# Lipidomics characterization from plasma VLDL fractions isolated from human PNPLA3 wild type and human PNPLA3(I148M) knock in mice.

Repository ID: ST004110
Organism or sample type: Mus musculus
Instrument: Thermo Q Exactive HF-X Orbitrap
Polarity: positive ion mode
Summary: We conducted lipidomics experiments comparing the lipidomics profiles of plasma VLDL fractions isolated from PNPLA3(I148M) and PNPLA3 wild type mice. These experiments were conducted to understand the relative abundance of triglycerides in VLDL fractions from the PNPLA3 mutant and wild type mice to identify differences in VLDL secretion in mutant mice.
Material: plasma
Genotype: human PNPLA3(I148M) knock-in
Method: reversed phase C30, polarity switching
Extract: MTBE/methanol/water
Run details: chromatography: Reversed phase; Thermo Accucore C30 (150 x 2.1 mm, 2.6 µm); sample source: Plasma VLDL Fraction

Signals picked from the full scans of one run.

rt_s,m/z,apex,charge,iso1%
1030,527.4352,3.4e5,-,-
1030,754.6949,2.6e5,-,-
1030,210.1795,1.9e5,-,-
1030,633.6296,1.6e5,-,-
1031,563.4440,2.6e5,-,-
1032,369.3513,4.8e5,-,-
1032,680.5789,4.0e5,-,-
1032,832.6623,3.7e5,1,60
1032,558.4884,2.3e5,-,-
1032,798.7207,1.9e5,-,-
1032,295.2492,1.7e5,-,-
1032,987.8950,1.7e5,-,-
1032,578.5704,1.6e5,-,-
1032,315.1225,1.6e5,-,-
1033,549.4844,1.7e5,-,-
1034,726.6114,2.6e5,-,-
1034,1021.8325,1.7e5,-,-
1034,730.6626,1.6e5,-,-
1034,453.3255,2.0e5,-,-
1034,280.1761,1.5e5,-,-
1036,761.6754,1.7e5,-,-
1037,810.6531,4.9e5,-,-
1037,1008.8679,1.6e5,-,-
1038,214.2166,4.4e5,-,-
1038,313.1983,1.8e5,-,-
1039,323.2190,1.6e5,-,-
1041,266.1966,1.7e5,-,-
1043,806.6482,3.3e5,1,57
1043,456.4201,2.3e5,-,-
1044,766.6555,2.0e5,-,-
1046,866.6638,2.0e5,-,-
1049,283.1873,1.6e5,-,-
1050,826.6688,1.7e5,-,-
1050,277.2020,1.6e5,-,-
1051,593.5985,4.2e5,1,37
1051,230.1238,3.8e5,-,-
1051,615.5808,3.1e5,1,42
1051,788.6163,1.6e5,-,-
1055,534.5444,1.6e5,-,-
1056,827.7033,2.4e5,1,72
1056,784.6217,1.8e5,-,-
1057,842.6640,2.4e5,-,-
1061,961.8318,8.4e5,1,65
1061,956.8773,1.6e5,-,-
1061,202.1437,1.5e5,-,-
1062,939.8493,7.4e5,1,65
1065,325.1983,2.1e5,-,-
1066,987.8457,1.6e5,-,-
1067,965.8650,1.7e5,-,-
1068,676.6033,3.5e5,1,55
1070,804.6943,2.3e5,-,-
1070,213.1710,2.0e5,-,-
1071,810.6381,4.0e5,1,41
1072,823.6676,2.8e5,-,-
1074,563.5336,3.2e5,-,-
1074,665.5992,1.9e5,-,-
1075,299.1097,4.4e5,-,-
1075,828.6849,1.9e5,-,-
1075,542.4268,1.7e5,-,-
1075,717.6144,1.7e5,-,-
1076,798.6827,4.0e5,1,53
1076,533.5410,3.6e5,-,-
1077,878.7000,2.1e5,-,-
1078,744.5931,2.3e5,-,-
1078,1026.9338,2.1e5,-,-
1078,425.2873,1.9e5,-,-
1078,333.2397,1.5e5,-,-
1079,1055.9448,4.3e5,1,67
1079,267.1568,1.7e5,-,-
1079,1011.9182,1.6e5,-,-
1080,1052.9485,1.6e5,-,-
1081,670.6103,7.7e5,1,45
1081,630.6192,5.3e5,1,50
1085,760.6225,4.3e5,1,51
1085,341.1118,1.6e5,-,-
1086,288.9219,1.7e5,-,-
1089,803.6727,2.1e5,-,-
1090,215.1254,4.4e5,-,-
1090,654.6400,2.2e5,-,-
1091,719.6462,4.3e5,1,41
1091,714.6885,2.8e5,-,-
1091,372.2803,1.9e5,-,-
1092,644.5954,6.6e5,1,41
1092,604.6032,5.3e5,1,47
1095,810.6382,2.6e5,-,-
1095,852.6850,2.3e5,-,-
1096,240.1453,1.9e5,-,-
1097,453.3982,1.7e5,-,-
1097,369.3505,2.2e5,-,-
1100,309.1306,1.6e5,-,-
1101,746.6606,1.6e5,-,-
1102,837.6826,5.2e5,1,54
1102,202.1438,1.8e5,-,-
1102,786.6391,1.6e5,-,-
1103,740.5782,2.0e5,-,-
1103,834.6799,1.8e5,-,-
1104,812.6988,9.1e5,1,54
1105,828.6854,1.9e5,-,-
1110,1055.9450,6.2e5,1,76
1110,1026.9326,3.5e5,1,70
1110,1025.9351,1.9e5,-,-
1111,1011.9177,3.1e5,1,79
1111,1052.9471,2.2e5,1,70
1114,546.2858,1.8e5,-,-
1116,813.6855,1.7e5,-,-
1117,212.1493,2.6e5,-,-
1119,668.6564,2.2e5,-,-
1119,870.6956,2.0e5,1,76
1121,636.6296,6.3e5,1,54
1121,618.6184,2.0e5,-,-
1125,399.3083,4.8e5,-,-
1125,384.3473,1.6e5,-,-
1126,308.2432,2.2e5,-,-
1127,246.1204,1.6e5,-,-
1130,829.7172,2.6e5,1,74
1133,513.4201,1.6e5,-,-
1134,888.7085,2.9e5,1,69
1135,679.6353,1.6e5,-,-
1135,227.1869,2.9e5,-,-
1135,964.7399,2.3e5,-,-
1135,650.6447,1.8e5,-,-
1136,1014.7552,2.8e5,1,102
1137,385.2926,2.2e5,-,-
1138,265.1324,1.5e5,-,-
1139,838.6930,1.7e5,-,-
1140,452.3582,1.7e5,-,-
1141,283.0803,2.5e5,-,-
1141,323.1826,1.9e5,-,-
1143,329.1934,2.0e5,-,-
1147,672.6269,7.5e5,1,57
1147,633.6341,3.8e5,-,-
1148,632.6346,5.4e5,-,-
1148,420.3319,1.7e5,-,-
1148,295.2128,1.7e5,-,-
1149,945.6950,6.2e5,1,74
1149,1011.7775,1.7e5,1,88
1150,864.7086,4.9e5,1,68
1150,990.7552,9.3e5,1,72
1150,700.6070,3.8e5,-,-
1150,995.7115,2.6e5,1,69
1150,367.3362,1.7e5,-,-
1151,1040.7721,3.4e5,1,72
1151,914.7238,2.8e5,1,58
1152,1017.8943,3.4e5,1,60
1153,727.5639,1.9e5,-,-
1154,995.9129,2.4e5,1,75
1154,231.1201,1.8e5,-,-
1155,369.3515,6.2e5,1,31
1155,722.6128,1.7e5,-,-
1156,685.4362,4.3e5,1,54
1156,591.5650,3.8e5,1,32
1156,277.2020,1.8e5,-,-
1156,378.3213,1.5e5,-,-
1157,688.6402,5.0e5,-,-
1157,384.3473,1.6e5,-,-
1157,817.6110,8.5e5,1,73
1157,795.6289,3.1e5,1,60
1157,294.9389,1.7e5,-,-
1157,744.6739,1.5e5,-,-
1163,987.7770,1.6e5,-,-
1163,365.1923,1.5e5,-,-
1164,1037.7928,7.8e5,1,60
1164,921.6948,4.5e5,1,58
1164,987.6853,2.2e5,1,96
1164,895.6791,1.9e5,-,-
1164,890.7239,6.7e5,1,50
1165,1021.7269,3.0e5,-,-
1167,711.5690,3.3e5,1,58
1167,671.5768,2.7e5,-,-
1167,339.2140,1.7e5,-,-
1167,370.3546,1.6e5,-,-
1170,341.2662,4.0e5,-,-
1171,990.7546,2.0e5,-,-
1172,283.2243,3.0e5,-,-
1172,219.1450,2.4e5,-,-
1172,202.1437,1.6e5,-,-
1172,252.1811,1.6e5,-,-
1173,239.0802,1.7e5,-,-
1174,840.7080,2.1e5,-,-
1174,226.9515,3.2e5,-,-
1174,267.1567,1.9e5,-,-
1174,392.2882,1.6e5,-,-
1174,246.1203,1.6e5,-,-
1175,963.6859,4.2e5,1,55
1175,561.5723,3.2e5,-,-
1175,231.1351,1.8e5,-,-
1176,232.1545,2.5e5,-,-
1176,1013.7016,2.5e5,1,64
1176,249.1555,2.1e5,-,-
1176,222.1348,1.7e5,-,-
1176,277.2020,1.6e5,-,-
1177,866.7239,9.4e5,1,58
1177,1063.8095,8.6e5,1,75
1177,367.3363,2.5e5,-,-
1177,313.1619,1.9e5,-,-
1177,248.1869,1.9e5,-,-
1177,637.6248,1.8e5,-,-
1177,263.1866,1.6e5,-,-
1177,278.1601,1.6e5,-,-
1178,871.6795,2.4e5,1,65
